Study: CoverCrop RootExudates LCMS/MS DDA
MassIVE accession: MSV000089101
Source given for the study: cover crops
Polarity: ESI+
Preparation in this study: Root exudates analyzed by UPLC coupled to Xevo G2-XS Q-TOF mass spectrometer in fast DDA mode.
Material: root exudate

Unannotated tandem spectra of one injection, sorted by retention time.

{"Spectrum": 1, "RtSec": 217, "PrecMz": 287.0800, "x": [165.0545,84.0824,107.0499,242.0927,229.0717,225.0895,229.0620,230.0858,185.1100,144.1042,211.0811,144.0900,225.0986,133.0278,149.0728,169.0688,198.0709,119.0469,147.0432,211.1516,247.1293,98.0656], "i": [100,44,34,19,16,13,9,7,7,7,7,6,6,5,5,5,5,5,4,4,4,4]}

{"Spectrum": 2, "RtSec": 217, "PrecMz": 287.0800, "x": [165.0558,107.0513,84.0808,229.0685,107.0445,119.0503,107.0574,142.1283,229.0896,225.0955,79.0534,214.0915,150.0346,103.0566,140.1088,213.1024,152.1110,136.0467,124.0777,103.0508,242.0956,135.0396], "i": [100,27,26,23,17,12,9,7,7,7,7,7,6,6,6,6,6,6,5,5,5,5]}

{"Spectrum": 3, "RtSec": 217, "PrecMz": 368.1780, "x": [244.1544,107.0504,226.1516,144.0667,226.1379,333.2068,178.1204,143.0768,108.0630,162.0746,121.0465,350.1937,176.0780,286.1045,96.0426,145.0780,163.0723,352.1180,227.1502,290.9067,206.1209,112.1075], "i": [100,56,31,21,17,15,14,10,10,9,8,8,8,8,8,7,7,7,6,6,6,6]}

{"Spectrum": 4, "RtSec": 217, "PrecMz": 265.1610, "x": [183.1126,251.0974,151.1246,248.1209,69.0472,91.0530,149.0597,147.0407,117.0322,151.1174,130.0397,121.9960,145.0243,167.0494,165.0692,237.0330,165.1420,81.0688,154.0807,247.0724,149.0235,93.0492], "i": [100,40,21,20,20,20,17,17,16,16,15,14,14,13,13,13,12,12,12,12,12,11]}

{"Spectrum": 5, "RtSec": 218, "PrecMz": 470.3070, "x": [100.1135,454.3393,266.0854,453.3520,425.1581,377.2369,216.0559,114.0929,430.0243,115.0441,210.1457,353.1316,101.1122,358.2647,427.1176,182.0271,367.8057,295.0579,294.1587,340.2495,435.3358,327.2314], "i": [100,19,13,13,12,11,11,10,8,8,8,8,8,7,7,7,7,7,6,6,6,6]}

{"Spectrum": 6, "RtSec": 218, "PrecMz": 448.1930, "x": [157.0502,85.0314,115.0379,430.2127,448.1977,97.0277,157.0624,304.0788,214.1447,214.1358,391.1127,220.0747,405.1277,217.0690,367.1424,69.0357,281.1716,431.2213,176.0453,288.1261,158.0527,144.1011], "i": [100,31,29,29,27,25,24,16,15,15,14,14,13,12,12,11,11,11,10,10,9,9]}

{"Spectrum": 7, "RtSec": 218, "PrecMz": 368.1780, "x": [244.1528,107.0514,226.1581,226.1453,82.0781,144.0721,245.1536,178.1330,224.0633,225.1442,350.1833,105.0088,208.1047,332.1881,178.1208,323.1601,100.1116,228.0788,214.1520,222.1138,275.1523,245.1451], "i": [100,50,18,15,14,13,13,13,10,9,7,7,7,7,6,6,4,4,4,4,4,4]}

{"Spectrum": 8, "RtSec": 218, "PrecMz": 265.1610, "x": [183.1177,251.0960,184.1300,151.1273,117.0358,183.1033,99.1006,95.0890,145.0364,248.1051,110.1019,205.1554,122.0327,166.1234,134.1003,182.0738,154.0828,166.0499,123.0587,69.0431,69.0479,166.0888], "i": [100,37,26,20,19,18,18,18,17,17,16,16,15,15,14,14,13,13,13,12,12,12]}

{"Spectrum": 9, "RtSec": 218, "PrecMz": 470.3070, "x": [100.1127,358.2689,101.1170,83.0915,454.3480,453.3464,225.1962,114.0894,301.0344,390.1360,222.0998,271.1097,193.1354,166.0479,425.1522,157.1405,210.1554,211.1298,212.1202,337.2086,112.0869,196.0583], "i": [100,16,9,9,8,7,6,5,5,5,5,4,4,4,4,4,3,3,3,3,3,3]}

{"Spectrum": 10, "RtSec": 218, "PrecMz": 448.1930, "x": [157.0503,430.2175,97.0296,214.1492,431.2077,115.0449,391.1107,112.1140,115.0377,132.0663,85.0249,196.1364,127.0516,307.0634,158.0773,363.1818,232.1582,288.0589,127.0375,448.1896,313.2408,275.0754], "i": [100,46,40,19,17,17,13,10,8,6,6,6,5,5,5,5,4,4,4,4,4,4]}

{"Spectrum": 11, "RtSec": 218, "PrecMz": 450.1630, "x": [391.1139,104.1056,104.1117,267.1202,392.1176,393.2151,288.1492,104.1182,270.1371,86.0972,288.1400,406.2368,140.0402,342.1250,151.0815], "i": [100,21,15,14,12,6,6,6,6,4,4,4,3,3,3]}

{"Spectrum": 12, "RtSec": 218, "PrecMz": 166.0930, "x": [152.0641,84.9602,109.0521,109.0606,84.9669,81.0587,151.0504,83.9755,80.0456,150.0494,115.0532,108.0640,102.0502,132.0427,80.0521,123.0640,136.0833,103.0565,106.0685,110.0610,122.0978,134.0294], "i": [100,97,89,50,49,32,17,13,10,8,8,7,7,6,6,6,6,6,6,5,5,5]}

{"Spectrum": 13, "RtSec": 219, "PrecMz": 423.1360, "x": [321.1163,219.1153,294.1537,250.1040,114.0992,287.0970,334.1490,300.1125,357.6819,225.0266,406.2517,138.0984,313.1479,166.0548,135.0438,253.0823,320.1492,208.0619,261.1223,293.0641,381.1378,195.0452], "i": [100,90,88,78,77,74,74,66,62,60,60,57,57,57,56,56,56,55,55,55,55,53]}

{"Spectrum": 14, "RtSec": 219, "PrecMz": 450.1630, "x": [391.1148,104.1072,392.1232,216.0655,112.1168,245.1371,344.8464,267.1206,404.3089,369.1631,393.2173,263.1787,394.2437,107.0528,435.1480,336.1136,373.1697,103.0456,232.1535,239.0693], "i": [100,48,14,6,5,4,4,4,4,4,4,4,4,3,3,3,3,3,3,3]}

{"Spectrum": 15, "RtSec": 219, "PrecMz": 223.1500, "x": [127.1231,97.0655,123.0945,141.1024,100.1118,83.0915,124.0780,128.1338,128.1249,114.0941,94.0642], "i": [100,32,22,13,7,5,5,4,4,4,3]}

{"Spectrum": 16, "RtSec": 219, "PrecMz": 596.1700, "x": [425.0996,216.0571,216.0660,426.1046,258.1573,396.1375,397.1398,232.0337,213.1008,300.2138,309.0999,256.0262,353.1343,434.2560,565.2059,423.2358,426.2259,579.2503,202.0875,403.1119], "i": [100,18,12,11,7,6,4,4,4,4,4,3,3,3,3,3,3,3,3,3]}

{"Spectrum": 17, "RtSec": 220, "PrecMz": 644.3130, "x": [590.1669,512.2840,420.1897,189.1349,246.1487,473.2910,494.2205,394.1725,469.2314,603.2297,230.1282,591.1824,438.1872,230.1188,270.1398,465.0721,554.3101,320.1850,258.1337,362.2564,429.1194,118.0926], "i": [100,22,15,14,14,13,13,12,12,12,12,12,11,11,11,10,10,10,9,9,9,9]}

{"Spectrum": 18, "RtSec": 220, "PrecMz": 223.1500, "x": [127.1236,97.0637,97.0704,123.0929,141.1030,128.1291,123.0876,128.1226], "i": [100,17,15,9,8,6,3,3]}

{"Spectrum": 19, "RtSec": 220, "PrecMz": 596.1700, "x": [425.0948,216.0617,425.1100,426.1003,322.1386,443.1206,353.1097,578.2377,580.4623,578.2829,331.1331,258.1463,213.0923,230.1219,331.0938,340.1228,367.1413,428.1870,256.0269,580.2909,348.9955,133.1009], "i": [100,55,44,21,9,9,8,8,7,7,7,6,6,6,6,6,6,5,5,5,5,5]}

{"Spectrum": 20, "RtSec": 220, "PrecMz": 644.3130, "x": [590.1788,420.1875,393.1676,590.1596,512.3342,438.1164,626.3223,270.1366,112.1184,512.2827,538.9283,139.0528,181.1426,627.2680,451.1365,574.3530,591.1631,215.0883,121.0726,555.3060,602.2580,494.1949], "i": [100,39,29,29,25,24,23,20,19,18,17,16,16,16,15,15,15,15,15,15,15,14]}

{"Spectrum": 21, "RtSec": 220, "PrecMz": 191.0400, "x": [151.0574,151.0510,150.1303,150.0522,109.0794,91.0493,150.0437,130.0636,150.1190,115.0561,136.0742,125.0393,131.0748,66.0200,146.0308,148.0768,109.0728,146.0972,176.0781,122.0978,156.1345,109.9799], "i": [100,48,30,18,15,15,13,11,10,8,8,8,8,7,7,7,7,7,7,7,7,6]}

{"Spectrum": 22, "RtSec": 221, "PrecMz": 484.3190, "x": [210.1461,241.1591,210.1545,467.3165,357.2860,338.2258,114.0912,340.2572,354.2390,341.2410,207.0633,323.2343,184.0820,244.2043,207.1188,84.0807,372.1185,213.0894,206.1218,327.0165,450.2930,338.1637], "i": [100,94,93,84,82,68,64,64,61,57,51,43,34,33,32,31,30,29,29,22,22,21]}

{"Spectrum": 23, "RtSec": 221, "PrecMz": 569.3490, "x": [230.1188,124.0727,340.2560,107.0488,231.1227,507.7365,107.0547,539.6520,89.0620,130.0466,231.1046,338.1298,417.2527,356.1223,509.2796,496.8210,340.2777,514.1848,569.3455,398.1124,540.7100,165.1109], "i": [100,13,12,10,10,10,9,7,7,6,6,5,5,5,5,4,4,4,4,4,4,4]}

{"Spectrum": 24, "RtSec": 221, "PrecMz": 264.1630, "x": [91.0542,172.1333,132.0417,132.0490,104.0521,133.0325,164.0747,133.0255,137.0700,183.0775,149.0229], "i": [100,25,24,22,8,6,5,4,4,4,3]}

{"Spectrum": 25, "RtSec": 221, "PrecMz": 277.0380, "x": [120.0828,201.0477,122.0829,195.0849,177.1035,121.0808,84.0524,84.0446,93.0437,69.0545,219.0673,165.0080,124.0810,195.0750,91.0538,136.0742,161.0468,138.0609,121.0725,149.1063,97.0303,259.1626], "i": [100,18,16,10,8,7,7,7,6,6,6,6,6,6,6,6,5,5,5,5,5,5]}

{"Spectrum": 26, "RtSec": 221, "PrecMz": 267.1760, "x": [185.1317,167.1217,112.1138,83.0861,91.0534,142.1211,267.1747,158.1185,150.0927,108.0515,107.0829,116.1073,172.0997,222.1258,178.0889,105.0306,171.1542,87.0542,121.0739,233.9482,103.0780,110.0662], "i": [100,48,46,33,31,30,28,25,23,22,22,22,22,19,19,18,18,18,18,17,17,17]}

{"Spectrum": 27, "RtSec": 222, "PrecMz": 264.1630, "x": [132.0450,91.0558,137.0616,164.0759,172.1347,104.0491,183.1288,264.1615,182.0807,133.0487,247.1852,133.0246,83.0926,58.0652,149.0220,137.0774,165.0623,123.1058,171.0932,133.0346,172.1271,173.1353], "i": [100,94,22,19,16,10,8,6,6,6,6,6,6,6,5,5,4,4,4,4,4,4]}

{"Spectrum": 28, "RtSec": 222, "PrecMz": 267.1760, "x": [267.1758,185.1289,250.1559,170.1316,109.1061,94.0322,112.1074,167.1228,109.0763,125.1027,124.0970,180.1410,224.1448,140.1089,206.0937,133.1003,133.9856,164.0454,165.0257,131.0202,209.0886,208.1293], "i": [100,84,68,57,50,47,45,44,44,44,43,42,42,42,40,38,37,37,37,36,36,32]}

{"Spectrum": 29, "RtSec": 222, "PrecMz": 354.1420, "x": [318.1504,336.1623,319.1520,337.1672,336.1887], "i": [100,16,13,10,3]}

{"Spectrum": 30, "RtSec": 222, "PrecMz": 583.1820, "x": [308.0840,437.1583,566.3123,410.1454,508.1281,491.9004,565.2534,263.1496,325.1926,440.2317,470.3677,466.4922,463.1546,288.1371,343.1733,386.1314,464.1128,542.8116,306.1470,341.2488,475.1848,418.1100], "i": [100,75,75,70,63,57,51,47,45,43,43,39,38,37,37,37,37,37,36,36,36,34]}

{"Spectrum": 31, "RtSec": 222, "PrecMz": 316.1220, "x": [253.0889,225.0919,207.0844,253.0768,254.0903,179.0869,234.1128,207.0764,252.2055,119.0547,210.0629,301.0759,253.2083,182.0700,254.0515,219.0418,251.0696,154.1325,112.1144,240.1106,197.0919,171.0588], "i": [100,39,27,23,17,14,11,10,9,9,9,9,9,8,8,8,8,8,8,7,7,7]}

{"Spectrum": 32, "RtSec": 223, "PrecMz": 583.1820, "x": [566.4299,463.2577,293.0778,302.1324,135.1252,359.1141,566.2398,227.1120,448.1373,439.2999,485.3596,485.1107,524.3711,540.6213,216.9811,256.1510,293.1943,471.3435,271.1108,393.1988,535.1398,251.0368], "i": [100,83,72,63,62,62,60,54,52,51,51,43,43,43,42,42,42,42,40,40,40,38]}

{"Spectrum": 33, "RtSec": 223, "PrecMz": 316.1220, "x": [253.0885,253.0798,225.0938,179.0851,207.0823,197.0943,254.0883,169.1067,213.0886,101.0636,167.0856,91.0571,254.0441,111.0463,104.0759,234.1229,112.1171,234.1153,240.1227,146.0725,147.0724,165.0718], "i": [100,46,40,22,20,16,14,14,13,12,11,11,9,8,8,8,8,7,6,6,6,6]}

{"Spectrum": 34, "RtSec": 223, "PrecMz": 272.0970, "x": [135.0459,107.0492,119.0533,119.0451,154.0495,166.0886,175.1076,162.0642,84.0475,258.0999,112.0428,230.1053,216.0151,149.0682,200.1111,136.0511,254.0487,258.1186,77.0379,196.0591,91.0633,195.0431], "i": [100,53,15,14,12,10,10,9,9,9,8,8,8,7,6,6,6,6,6,6,6,6]}

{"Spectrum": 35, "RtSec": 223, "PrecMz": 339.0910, "x": [149.0225,121.0373,322.1524,149.0382,322.1324,151.1231,242.1642,121.0493,290.0919,192.0330,137.0757,322.1633,167.0906,241.1423,138.0549,239.0984,321.1565,180.0915,210.9543,211.0467,251.0269,109.1031], "i": [100,32,24,21,19,16,14,14,14,13,13,12,12,12,10,10,10,9,9,9,9,9]}

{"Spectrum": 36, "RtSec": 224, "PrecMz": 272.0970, "x": [135.0445,107.0530,107.0468,119.0550,119.0480,258.0997,154.0576,149.0605,133.0253,182.9973,241.0878,79.0591,198.0681,166.0752,230.0781,254.1638,154.0465,156.0836,230.1162,149.1089,156.9824,137.1111], "i": [100,56,36,30,22,22,18,13,12,12,11,10,10,9,8,8,7,7,7,7,7,7]}

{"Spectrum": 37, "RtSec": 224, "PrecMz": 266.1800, "x": [121.1011,84.0802,166.1267,205.0275,167.1195,149.1010,166.1187,185.1255,98.0955,142.1362,138.1287,108.0808,248.2075,238.0590,148.1155,91.0560,122.1095,149.0207,108.0897,166.0900,112.1162,169.1431], "i": [100,97,92,70,62,59,53,52,41,41,39,38,34,33,32,32,32,31,28,27,25,25]}

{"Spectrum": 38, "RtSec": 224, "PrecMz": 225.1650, "x": [84.0831,84.0776,178.0777,181.0649,182.0726,142.1235,178.0859,106.0657,107.0544,142.1181,95.0629,124.8934,179.0909,81.0783,98.0592,121.0840,144.0554,179.0803,129.0719,139.1071,103.0586,85.0815], "i": [100,47,21,20,20,17,17,16,13,11,10,10,10,9,8,8,7,7,7,7,6,6]}

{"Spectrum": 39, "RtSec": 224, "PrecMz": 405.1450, "x": [323.1392,84.0845,225.0916,170.1138,132.0655,288.1454,387.2211,347.1704,126.0963,362.1428,307.1640,288.1668,305.1474,324.1098,180.1393,388.2011,231.0807,183.1144,299.1533,236.1205,279.0348,315.1500], "i": [100,89,82,80,76,67,64,63,61,60,54,52,50,49,48,48,47,44,42,40,38,38]}

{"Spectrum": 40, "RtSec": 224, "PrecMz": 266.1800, "x": [149.0241,84.0847,248.2018,121.1012,249.1995,108.0814,98.0965,166.1192,138.1325,166.1308,119.0456,149.1027,149.0919,124.1178,172.0833,95.0668,94.0346,178.1683,142.1262,169.1369,77.0394,184.1172], "i": [100,92,81,78,58,55,52,46,45,38,36,36,35,35,29,28,28,26,26,25,24,24]}

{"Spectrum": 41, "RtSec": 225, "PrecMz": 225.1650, "x": [84.0820,106.0651,142.1226,153.0713,182.0705,84.0909,181.0605,91.0592,155.0875,154.1234,99.9731,165.0766,106.0716,142.9168,179.0866,124.8936,145.0752,100.1178,134.1060,96.0487,98.0934,152.0654], "i": [100,23,15,14,13,13,10,7,7,6,6,6,6,6,6,5,5,5,4,4,4,4]}

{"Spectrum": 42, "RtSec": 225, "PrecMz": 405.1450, "x": [149.0266,331.1387,144.1010,213.0150,388.1556,167.0439,311.0935,135.0450,141.0767,298.0941,323.1832,84.0869,140.0746,405.1470,240.1118,343.1704,153.0221,84.0801,306.1646,278.1830,360.1756,72.0537], "i": [100,92,86,84,84,76,76,72,72,72,66,65,65,57,56,56,54,51,49,45,45,43]}

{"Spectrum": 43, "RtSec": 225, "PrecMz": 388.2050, "x": [84.0811,144.1021,288.1448,246.1345,270.1345,306.1570,127.0392,187.0615,126.0917,145.1048], "i": [100,88,34,11,7,7,5,5,4,3]}

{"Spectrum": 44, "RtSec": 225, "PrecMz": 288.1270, "x": [197.0963,225.0912,169.1023,179.0832,225.1018,226.0960,84.0801,154.0805,144.1063,198.1056,182.0690,207.0808,167.0894,170.1039,141.0724,85.0845,146.9672,185.0862,155.0874,182.0802,145.0954,198.0943], "i": [100,84,59,25,20,17,12,11,7,7,7,6,6,5,4,4,4,4,3,3,3,3]}

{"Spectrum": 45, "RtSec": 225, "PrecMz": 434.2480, "x": [84.0826,288.1511,144.1094,144.0998,288.1347,187.0649,289.1540,124.0757,270.1385,109.0310,377.1745,178.0089,323.2527,126.0967,284.1742,289.1405,237.1451,337.2552,389.1800,416.2576,127.0394,288.1857], "i": [100,76,50,34,21,19,15,14,11,10,9,9,9,8,8,8,8,8,8,8,7,7]}

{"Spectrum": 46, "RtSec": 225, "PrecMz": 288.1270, "x": [197.0974,225.0916,169.1021,84.0826,182.0790,225.1040,179.0943,179.0846,226.0969,167.0862,270.1565,154.0754,154.0825,144.1010,198.1035,181.0602,224.0964,107.0486,175.0793,151.0415,270.1407,207.0757], "i": [100,77,68,21,21,20,13,13,12,9,8,7,7,6,6,6,6,5,5,5,5,5]}

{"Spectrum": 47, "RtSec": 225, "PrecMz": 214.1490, "x": [112.1131,154.0873,214.1506,91.0533,83.0936,128.0618,158.0970,141.0714,55.0561,196.1366,167.0585,115.0599,131.9356,92.0557,169.0726,85.0648,107.0463,113.1131,166.0687,113.1192,144.0884,71.0088], "i": [100,16,13,13,10,10,9,9,8,8,8,8,8,8,7,7,7,7,6,6,6,6]}

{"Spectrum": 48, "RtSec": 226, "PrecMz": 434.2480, "x": [84.0823,144.1010,288.1475,120.0805,309.1874,270.1314,270.1417,394.2344,289.1419,394.3133,417.2257,246.1362,270.1194,159.0763,143.0934,205.0724,311.0546,252.1311,85.0813,316.0920,375.2140,324.1275], "i": [100,98,74,16,14,13,12,12,12,12,12,11,11,10,10,9,9,9,9,9,8,8]}

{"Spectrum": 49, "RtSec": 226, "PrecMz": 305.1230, "x": [207.1862,225.1978,127.1233,208.1876,166.0840,84.0818,223.1054,125.1127], "i": [100,19,12,8,4,3,3,3]}

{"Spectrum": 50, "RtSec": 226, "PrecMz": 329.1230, "x": [231.1866,151.1245,249.1950,249.2079,232.1889,149.1084,250.2052,275.1748,167.1132,69.0432,169.1037,152.1347,197.0737], "i": [100,66,33,13,9,6,6,5,5,4,4,3,3]}

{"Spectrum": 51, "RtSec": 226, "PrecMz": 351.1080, "x": [231.1894,151.1240,207.1965,124.0812,105.0696,232.1852,69.0444,205.0379,235.1457,268.9715,144.0533,177.0580,207.0741,226.1505,149.0268,149.0209,334.1421,244.1884,334.2054,185.0940,150.1146,154.1149], "i": [100,96,13,12,10,9,9,8,7,6,6,6,6,6,6,6,5,5,5,5,5,5]}

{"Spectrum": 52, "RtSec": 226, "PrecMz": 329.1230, "x": [231.1871,151.1243,249.1971,232.1896,152.1325,149.1062,167.1260,250.2068,167.1133], "i": [100,55,25,13,7,5,5,5,3]}

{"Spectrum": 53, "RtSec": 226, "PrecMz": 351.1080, "x": [231.1888,151.1246,149.1073,196.1340,334.1745,333.1267,277.0971,232.1898,112.1136,264.1317,263.1157,168.0480,236.1368,269.1650,279.9012,177.0696,242.0563,249.1330,270.1177,334.1450,69.0482,152.1283], "i": [100,87,13,11,11,10,10,9,9,9,8,7,7,7,7,7,7,7,6,6,6,6]}

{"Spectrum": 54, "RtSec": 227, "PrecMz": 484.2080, "x": [184.0717,104.1089,184.0811,467.2164,466.2022,104.1158,340.2631,104.1028,379.2637,372.2446,466.2244,206.1289,288.1541,229.0773,467.2349,306.1623,466.2396,403.7383,439.2054,317.2308,398.9282,250.1180], "i": [100,56,51,21,17,16,16,15,14,13,13,11,10,9,9,9,8,8,8,8,8,7]}

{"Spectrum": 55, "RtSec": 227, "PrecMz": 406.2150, "x": [84.0811,144.1000,270.1354,144.1085,112.1142,388.1638,309.1816,109.0320,198.1128,288.1352,391.1527,319.1159,298.2029,288.1503,141.9757,363.2401,388.2142,219.1110,320.2062,176.0885,276.0872,143.0452], "i": [100,80,24,24,22,17,17,14,12,12,10,10,10,10,9,9,8,8,8,8,8,8]}

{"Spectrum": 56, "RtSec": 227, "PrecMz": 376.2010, "x": [144.1003,84.0881,84.0777,277.1282,84.0823,213.0936,131.0840,319.1688,270.1862,145.1073,267.1441,288.1521,294.1285,164.0768,188.0700,143.1201,259.1506,82.0693,178.0520,341.1239,315.1852,163.0672], "i": [100,73,51,49,42,35,24,23,22,21,21,20,20,20,18,18,17,16,16,15,15,15]}

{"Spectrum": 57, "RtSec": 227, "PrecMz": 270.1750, "x": [112.1135,210.0919,189.0707,234.1454,168.1350,188.0745,197.1232,95.0869,167.0447,173.0313,211.0921,213.0637,84.0805,211.1069,196.1209,185.1114,84.0850,113.1227,188.0535,165.0712,252.2052,141.0922], "i": [100,49,26,21,20,19,18,18,17,14,14,14,13,12,11,11,10,10,10,10,10,9]}

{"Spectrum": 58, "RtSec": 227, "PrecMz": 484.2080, "x": [184.0733,104.1062,84.0832,383.2422,241.0564,270.1363,466.2314,185.0776,249.0902,364.7177,467.2333,256.0935,381.1598,191.1098,144.1122,272.1046,263.1800,338.8466,199.0556,144.0986,184.1031,181.1241], "i": [100,75,34,32,23,20,20,17,14,14,14,14,14,13,13,13,12,12,11,11,11,11]}

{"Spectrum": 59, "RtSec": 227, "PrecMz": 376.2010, "x": [84.0812,144.1032,169.1492,234.1975,319.1808,217.0962,318.1235,278.0618,289.1487,213.0991,319.1662,83.0490,270.1387,335.1346,294.0653,260.1224,288.1596,157.1031,322.1774,146.0817,344.1592,145.1048], "i": [100,95,28,20,19,17,17,16,14,13,13,12,12,12,11,11,11,11,11,10,10,10]}

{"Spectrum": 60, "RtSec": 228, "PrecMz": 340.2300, "x": [213.1977,196.1712,100.1134,322.2497,114.0923,209.1654,226.1890,226.2007,126.0917,210.1586,223.1465,112.1137,217.8463,227.1803,259.0840,322.2698,310.1514,117.1377,195.1444,195.1837,115.1017,258.0762], "i": [100,76,71,57,34,22,17,11,8,8,7,7,7,6,5,5,5,5,5,4,4,4]}

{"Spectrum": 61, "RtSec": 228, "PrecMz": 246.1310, "x": [164.0828,165.1022,164.1066,147.0546,119.0588,119.0690,165.0890,107.0755,83.0928,137.0783,84.0895,136.0869], "i": [100,52,27,18,11,10,7,5,4,4,4,3]}

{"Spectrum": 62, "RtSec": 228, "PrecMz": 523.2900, "x": [464.2410,464.2574,340.2592,104.1064,340.2459,465.2531,184.0759,104.1137,506.2838,288.1412,118.0584,465.2383,159.0642,409.8357,417.1245,266.2170,105.1182,320.1548,112.1115,224.1331,425.1218,120.0599], "i": [100,49,27,27,27,19,14,14,11,7,7,7,6,6,6,6,5,5,5,5,5,5]}

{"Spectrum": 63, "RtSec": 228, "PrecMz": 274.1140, "x": [175.0396,107.0537,175.0468,151.0752,121.0623,147.0452,151.0817,91.0525,121.0696,259.1118,122.0714,256.1330,77.0388,79.0625,193.0601,97.0270,119.0522,192.0987,169.0638,229.1068,193.0715,176.0412], "i": [100,84,41,39,38,30,18,14,14,12,12,11,11,11,10,9,8,8,8,7,6,6]}
